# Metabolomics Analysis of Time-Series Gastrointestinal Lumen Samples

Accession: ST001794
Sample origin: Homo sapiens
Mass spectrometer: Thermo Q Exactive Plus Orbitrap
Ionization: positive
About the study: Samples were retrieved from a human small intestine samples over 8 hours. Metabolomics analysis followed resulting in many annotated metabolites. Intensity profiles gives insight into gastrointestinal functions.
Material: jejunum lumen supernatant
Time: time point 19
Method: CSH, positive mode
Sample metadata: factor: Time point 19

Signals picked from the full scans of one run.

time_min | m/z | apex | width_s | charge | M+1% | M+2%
5.01 | 213.2291 | 1.6e5 | 2 | - | - | -
5.01 | 214.9568 | 1.4e5 | 2 | - | - | -
5.01 | 598.8502 | 1.4e5 | 11 | - | - | -
5.01 | 187.1269 | 8.5e4 | 7 | - | - | -
5.02 | 173.0792 | 1.6e5 | 9 | - | - | -
5.02 | 535.4375 | 1.6e5 | 3 | 1 | 23 | -
5.02 | 414.8699 | 1.2e5 | 17 | - | - | -
5.02 | 214.1508 | 4.4e5 | 3 | - | - | -
5.02 | 1215.7740 | 2.3e5 | 3 | 1 | 58 | 40
5.02 | 1231.7467 | 1.7e5 | 3 | 1 | 108 | 51
5.02 | 462.8750 | 1.3e5 | 2 | - | - | -
5.02 | 580.4957 | 9.2e4 | 3 | - | - | -
5.03 | 196.2223 | 9.8e4 | 9 | - | - | -
5.03 | 196.1213 | 9.0e4 | 5 | - | - | -
5.03 | 260.1522 | 8.6e4 | 11 | - | - | -
5.03 | 196.1565 | 8.2e4 | 12 | - | - | -
5.03 | 214.0557 | 8.1e4 | 7 | - | - | -
5.04 | 466.8869 | 2.1e5 | 44 | - | - | -
5.04 | 187.0583 | 2.0e5 | 81 | - | - | -
5.04 | 220.9351 | 3.2e5 | 44 | - | - | -
5.04 | 602.8618 | 1.4e5 | 2 | - | - | -
5.04 | 532.4717 | 1.3e5 | 3 | - | - | -
5.04 | 510.4898 | 1.1e5 | 2 | - | - | -
5.04 | 342.8698 | 8.9e4 | 7 | - | - | -
5.05 | 472.9039 | 2.9e5 | 44 | - | - | -
5.05 | 415.2741 | 2.6e5 | 11 | - | - | -
5.05 | 258.1507 | 1.6e5 | 11 | - | - | -
5.05 | 198.1968 | 1.3e5 | 6 | - | - | -
5.05 | 243.2442 | 8.6e4 | 5 | - | - | -
5.05 | 626.3515 | 8.6e4 | 4 | - | - | -
5.06 | 318.2417 | 2.1e5 | 11 | - | - | -
5.06 | 278.8944 | 2.0e5 | 45 | - | - | -
5.06 | 217.1056 | 1.7e5 | 9 | - | - | -
5.06 | 422.8834 | 1.3e5 | 9 | - | - | -
5.06 | 354.8959 | 1.2e5 | 3 | - | - | -
5.06 | 211.1945 | 1.1e5 | 6 | - | - | -
5.07 | 418.3695 | 2.8e5 | 4 | 1 | 35 | -
5.07 | 463.4278 | 1.8e5 | 3 | - | - | -
5.07 | 530.8625 | 1.3e5 | 5 | - | - | -
5.07 | 122.0968 | 1.3e5 | 7 | - | - | -
